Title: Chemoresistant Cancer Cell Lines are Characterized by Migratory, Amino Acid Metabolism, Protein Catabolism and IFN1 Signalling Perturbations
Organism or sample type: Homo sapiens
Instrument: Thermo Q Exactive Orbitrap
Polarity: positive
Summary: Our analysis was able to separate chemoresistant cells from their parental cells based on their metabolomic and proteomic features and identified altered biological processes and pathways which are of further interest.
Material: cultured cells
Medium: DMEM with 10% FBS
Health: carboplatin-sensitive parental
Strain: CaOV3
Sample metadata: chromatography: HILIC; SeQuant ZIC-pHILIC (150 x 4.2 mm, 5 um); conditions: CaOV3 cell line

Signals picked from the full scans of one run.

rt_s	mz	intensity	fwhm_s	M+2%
263	190.0897	1.6e6	4	-
263	218.1390	1.5e6	5	-
263	251.1501	1.4e6	6	-
263	261.0691	1.3e6	4	-
263	198.1491	1.2e6	4	-
263	216.1231	1.1e6	4	-
263	292.2121	1.1e6	4	-
263	469.2315	1.0e6	6	-
263	360.2745	9.5e5	4	-
264	374.1711	7.3e6	5	-
264	235.1177	6.8e6	4	-
264	466.2004	5.9e6	4	-
264	446.3284	5.8e6	3	-
264	158.1176	5.7e6	4	-
264	201.1123	5.2e6	4	-
264	258.0794	4.6e6	4	-
264	183.1381	4.2e6	5	-
264	229.1546	4.1e6	5	-
264	304.1575	4.0e6	3	-
264	219.1229	3.8e6	4	-
264	201.1487	3.4e6	3	-
264	271.1656	3.4e6	5	-
264	186.1126	3.2e6	5	-
264	188.1283	2.9e6	6	-
264	208.0970	2.4e6	4	-
264	120.0808	2.3e6	4	-
264	238.0845	2.0e6	4	-
264	296.1353	1.9e6	9	-
264	236.1492	1.9e6	4	-
264	165.1276	1.9e6	3	-
264	202.1074	1.7e6	6	-
264	199.1331	1.6e6	4	-
264	186.0584	1.6e6	4	-
264	378.1769	1.6e6	3	-
264	467.2350	1.4e6	6	-
264	325.1213	1.4e6	5	-
264	116.0708	1.1e6	6	-
264	199.0968	1.1e6	5	-
264	228.1230	9.7e5	16	-
265	195.1228	6.5e6	5	-
265	299.1061	2.8e6	5	-
265	174.1127	2.0e6	4	-
265	574.4488	1.8e6	4	-
265	173.0811	1.6e6	4	-
265	274.2013	9.4e5	4	-
265	514.2498	2.3e6	8	-
265	212.1492	1.3e6	9	-
265	211.1078	1.3e6	7	-
265	323.1062	1.1e6	7	-
266	190.0533	1.3e6	10	-
266	619.9872	1.1e6	25	-
266	209.1649	1.0e6	6	-
266	453.3753	1.0e6	16	-
267	260.1856	6.1e6	10	-
267	331.2842	5.1e6	17	-
267	340.2595	3.4e6	12	-
267	160.0969	2.6e6	14	-
267	774.5991	2.2e6	35	-
267	341.3049	1.6e6	20	-
267	648.4615	1.1e6	13	-
267	330.1662	9.8e5	9	-
268	359.3154	6.1e6	20	-
268	517.0405	4.9e6	11	-
268	283.1223	3.7e6	9	-
268	519.0389	3.4e6	11	-
268	520.0393	3.1e6	10	40
268	222.0794	3.0e6	12	-
268	462.3486	2.5e6	16	-
268	297.0898	2.1e6	7	-
268	269.1384	1.6e6	11	-
268	647.4587	1.5e6	13	-
268	972.1569	1.1e6	6	-
269	518.0426	4.3e6	12	-
269	911.2424	2.7e6	7	-
269	290.1421	2.0e6	13	-
269	114.0303	1.9e6	8	-
269	87.5115	1.7e6	16	-
269	315.1745	1.4e6	32	-
269	268.1486	1.4e6	12	-
269	793.5916	1.1e6	25	-
269	160.0363	1.1e6	7	-
270	478.1078	4.7e6	10	-
270	513.1476	9.6e5	7	-
271	1097.9978	1.0e6	7	-
271	211.0971	9.4e5	21	-
272	172.0969	2.5e6	29	-
272	587.5435	1.7e6	35	-
272	1099.0000	1.4e6	12	-
272	460.1246	1.3e6	10	-
274	158.0813	1.6e6	16	-
275	170.1176	1.5e6	9	-
275	144.1019	1.4e6	15	-
275	179.0737	1.6e6	8	-
275	621.9864	1.3e6	15	-
276	174.0586	2.7e6	11	-
276	811.6684	2.0e6	69	-
277	490.1757	1.2e6	13	-
278	150.0586	3.2e6	13	-
278	381.2974	2.6e6	27	-
278	395.2153	1.9e6	12	-
278	181.1055	1.7e6	37	-
278	253.9906	1.4e6	15	-
278	593.6421	1.2e6	6	-
278	595.6408	1.1e6	5	-
279	219.1129	2.7e6	35	-
279	187.0603	2.6e6	12	-
279	353.2661	1.9e6	22	-
279	87.5115	1.5e6	13	-
279	261.0904	1.1e6	10	-
280	137.0711	1.6e6	42	-
280	146.0636	1.3e6	13	-
280	206.0847	1.1e6	14	-
281	355.2225	1.4e6	15	-
282	750.4060	5.3e6	40	-
282	290.1023	3.1e6	12	-
282	181.0690	1.6e6	18	-
282	418.2909	1.2e6	15	-
283	144.9610	1.3e6	7	-
284	744.5977	3.8e6	51	-
284	349.7663	2.7e6	21	-
285	752.4062	3.2e6	40	-
285	410.1382	2.6e6	14	-
285	145.0022	1.6e6	5	-
285	118.0653	1.5e6	16	-
285	95.0605	1.1e6	29	-
285	178.0863	2.6e6	75	-
285	295.0172	1.1e6	14	-
286	105.0336	2.7e6	13	-
286	172.0063	1.2e6	23	-
286	186.1239	1.1e6	28	-
287	174.0762	6.5e6	9	-
287	349.2642	6.4e6	25	-
287	772.6283	2.8e6	6	-
287	174.0220	2.1e6	13	-
287	753.4075	1.5e6	29	-
287	697.5223	9.8e5	21	-
287	324.8657	9.5e5	17	-
288	481.1760	1.4e6	13	-
289	128.0708	4.0e6	14	-
289	105.0336	2.7e6	4	-
289	440.1486	1.7e6	15	-
289	246.1356	1.7e6	15	-
289	412.7830	1.0e6	8	-
289	91.0543	9.2e5	10	-
290	248.1754	5.4e6	14	-
290	229.1182	2.5e6	12	-
290	85.0287	2.2e6	16	-
290	617.4067	1.1e6	18	-
290	247.0139	1.0e6	14	-
290	184.0605	9.9e5	23	-
291	246.1434	2.0e6	10	-
291	145.0009	1.9e6	6	-
291	348.7733	1.7e6	17	-
291	246.2118	1.2e6	11	-
291	224.1282	1.0e6	64	-
292	174.0551	1.9e6	15	-
293	171.1129	7.0e6	74	-
293	276.1263	1.2e6	13	-
293	187.0967	1.1e6	20	-
293	190.0710	9.9e5	12	-
294	104.0707	1.4e6	63	-
295	130.9666	2.0e6	102	-
295	950.8192	1.7e6	14	-
296	162.0585	3.2e6	12	-
296	141.1136	2.8e6	77	-
296	145.0039	2.0e6	5	-
296	156.1385	1.0e6	35	-
297	234.0771	1.8e6	33	-
297	91.0540	1.3e6	5	-
297	273.0912	1.2e6	35	-
297	146.0812	1.1e6	19	-
298	212.0876	1.2e6	6	-
299	145.0296	1.0e6	66	-
300	144.9594	2.0e6	15	-
302	615.5743	2.3e6	83	-
303	112.0871	2.6e6	77	-
303	219.0800	1.1e6	13	-
303	274.1403	9.9e5	16	-
304	87.4000	2.0e6	9	-
304	214.0998	9.5e5	41	-
304	190.1076	3.6e6	31	-
305	121.9663	4.3e6	68	-
305	813.6830	3.3e6	156	-
305	950.9303	1.2e6	11	-
305	816.6387	9.8e5	95	-
309	214.0909	4.1e6	67	-
309	772.6273	3.0e6	15	-
309	337.1014	2.0e6	10	-
309	146.9962	9.9e5	9	-
310	814.6900	1.3e6	55	-
310	87.5114	1.0e6	31	-
311	87.4001	2.0e6	24	-
311	146.9925	1.4e6	26	-
311	196.0969	9.3e5	12	-
314	114.0946	1.6e6	29	-
314	523.3595	1.0e6	36	-
314	434.3395	1.0e6	44	-
315	356.1161	1.4e6	19	-
315	146.9598	1.1e6	37	-
316	91.0547	2.5e6	39	-
